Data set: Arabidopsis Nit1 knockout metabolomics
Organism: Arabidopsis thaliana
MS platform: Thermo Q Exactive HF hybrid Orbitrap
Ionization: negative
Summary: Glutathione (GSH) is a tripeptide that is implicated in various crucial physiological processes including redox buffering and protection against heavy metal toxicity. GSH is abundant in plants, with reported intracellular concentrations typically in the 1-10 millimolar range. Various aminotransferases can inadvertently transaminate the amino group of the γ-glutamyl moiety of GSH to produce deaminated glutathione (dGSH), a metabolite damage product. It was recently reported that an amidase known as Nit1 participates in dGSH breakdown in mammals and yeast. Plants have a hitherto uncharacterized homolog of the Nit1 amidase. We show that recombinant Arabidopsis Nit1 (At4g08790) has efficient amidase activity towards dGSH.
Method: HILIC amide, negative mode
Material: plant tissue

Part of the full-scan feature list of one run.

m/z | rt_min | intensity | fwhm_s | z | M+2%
593.090 | 9.75 | 7.1e5 | 2 | 1 | -
302.147 | 9.75 | 4.6e5 | 3 | 1 | -
667.127 | 9.76 | 5.6e5 | 2 | 1 | -
114.932 | 9.76 | 2.9e6 | 2 | - | -
334.975 | 9.76 | 2.5e6 | 2 | 1 | 8
447.004 | 9.76 | 1.0e6 | 2 | - | -
375.018 | 9.76 | 9.3e5 | 2 | 1 | 10
322.975 | 9.76 | 6.8e5 | 2 | - | -
469.033 | 9.76 | 6.3e5 | 2 | 1 | -
113.935 | 9.76 | 5.4e5 | 2 | - | -
308.996 | 9.76 | 4.6e5 | 2 | - | -
372.967 | 9.76 | 4.4e5 | 2 | - | -
269.055 | 9.80 | 2.1e6 | 4 | 1 | -
135.029 | 9.80 | 8.5e5 | 6 | - | -
643.174 | 9.81 | 6.1e5 | 4 | 1 | 8
209.030 | 9.83 | 4.3e6 | 5 | 1 | 2
261.073 | 9.83 | 2.5e6 | 11 | 1 | 2
606.075 | 9.83 | 1.4e6 | 2 | 1 | 6
147.029 | 9.83 | 1.1e6 | 3 | - | -
146.965 | 9.83 | 9.9e5 | 4 | - | -
132.029 | 9.83 | 9.8e5 | 9 | - | -
129.018 | 9.83 | 9.6e5 | 5 | - | -
149.045 | 9.83 | 8.5e5 | 3 | - | -
134.017 | 9.83 | 8.0e5 | 4 | - | -
112.984 | 9.83 | 4.5e5 | 3 | - | -
293.052 | 9.83 | 4.2e5 | 5 | - | -
302.136 | 9.83 | 4.2e5 | 6 | 1 | -
89.023 | 9.83 | 3.7e5 | 3 | - | -
184.985 | 9.84 | 8.7e5 | 3 | - | -
260.125 | 9.84 | 6.1e5 | 2 | - | -
289.116 | 9.85 | 1.1e6 | 2 | - | -
95.803 | 9.86 | 4.5e5 | 5 | - | -
96.697 | 9.87 | 6.8e5 | 2 | - | -
97.222 | 9.87 | 6.4e5 | 2 | - | -
194.181 | 9.87 | 4.3e5 | 3 | - | -
195.677 | 9.87 | 3.9e5 | 2 | - | -
97.958 | 9.87 | 4.1e6 | 4 | - | -
101.023 | 9.87 | 1.1e6 | 17 | - | -
79.956 | 9.87 | 8.5e5 | 5 | - | -
198.918 | 9.87 | 6.4e5 | 2 | - | -
198.927 | 9.87 | 5.3e5 | 5 | - | -
259.839 | 9.87 | 3.2e5 | 5 | - | -
218.905 | 9.87 | 3.1e5 | 6 | - | -
216.909 | 9.88 | 3.5e6 | 6 | - | -
232.883 | 9.88 | 5.8e5 | 3 | - | -
178.912 | 9.88 | 4.7e5 | 3 | - | -
96.962 | 9.90 | 4.8e6 | 4 | - | -
96.963 | 9.90 | 2.9e6 | 5 | - | -
96.964 | 9.90 | 1.1e6 | 5 | - | -
96.965 | 9.90 | 7.7e5 | 4 | - | -
96.977 | 9.91 | 2.4e6 | 2 | - | -
96.942 | 9.91 | 2.2e6 | 3 | - | -
581.114 | 9.91 | 3.1e5 | 2 | - | -
133.013 | 9.92 | 2.8e6 | 2 | - | -
128.034 | 9.92 | 1.8e6 | 3 | - | -
535.038 | 9.92 | 3.7e5 | 2 | - | -
96.976 | 9.92 | 2.0e6 | 2 | - | -
91.002 | 9.92 | 1.9e6 | 22 | - | -
282.953 | 9.92 | 7.7e5 | 4 | - | -
314.877 | 9.92 | 4.9e5 | 6 | - | -
330.842 | 9.93 | 3.3e5 | 5 | - | -
336.859 | 9.93 | 3.2e5 | 4 | - | -
184.985 | 9.95 | 5.4e5 | 3 | - | -
165.040 | 9.95 | 2.5e6 | 3 | 1 | -
318.998 | 9.95 | 1.2e6 | 4 | - | -
314.865 | 9.95 | 8.9e5 | 1 | - | -
115.002 | 9.95 | 4.5e5 | 3 | - | -
221.030 | 9.95 | 4.3e5 | 3 | - | -
261.073 | 9.95 | 3.7e5 | 4 | - | -
147.029 | 9.95 | 3.5e5 | 3 | - | -
209.030 | 9.95 | 3.4e5 | 4 | - | -
191.019 | 9.96 | 1.5e6 | 3 | - | -
359.040 | 9.96 | 5.9e5 | 2 | - | -
306.998 | 9.96 | 4.7e5 | 2 | - | -
565.048 | 9.97 | 2.6e6 | 3 | 1 | 5
98.955 | 9.97 | 1.2e6 | 3 | - | -
259.023 | 9.98 | 3.1e5 | 3 | - | -
164.934 | 9.99 | 1.6e6 | 4 | 1 | 13
115.988 | 9.99 | 9.0e5 | 4 | 1 | -
401.053 | 9.99 | 3.4e5 | 3 | - | -
130.983 | 10.00 | 5.0e6 | 3 | 1 | 14
324.105 | 10.00 | 1.5e6 | 2 | 1 | 13
418.043 | 10.00 | 1.4e6 | 3 | 1 | -
386.940 | 10.00 | 1.3e6 | 3 | - | -
284.125 | 10.00 | 9.4e5 | 2 | 1 | -
131.983 | 10.00 | 7.2e5 | 3 | 1 | -
210.940 | 10.00 | 6.6e5 | 4 | 1 | 15
387.941 | 10.00 | 6.1e5 | 3 | - | -
388.937 | 10.00 | 5.7e5 | 3 | 1 | -
131.978 | 10.00 | 5.0e5 | 3 | - | -
278.915 | 10.00 | 4.6e5 | 4 | - | -
244.964 | 10.00 | 4.2e5 | 2 | - | -
70.997 | 10.00 | 4.2e5 | 4 | 1 | 16
86.993 | 10.00 | 3.2e5 | 3 | - | -
262.930 | 10.01 | 4.2e5 | 4 | 1 | 61
128.034 | 10.01 | 1.9e6 | 103 | - | -
100.932 | 10.01 | 3.9e5 | 5 | - | -
165.939 | 10.02 | 4.6e5 | 5 | - | -
148.968 | 10.02 | 4.2e5 | 5 | - | -
279.921 | 10.02 | 3.5e5 | 5 | 1 | 63
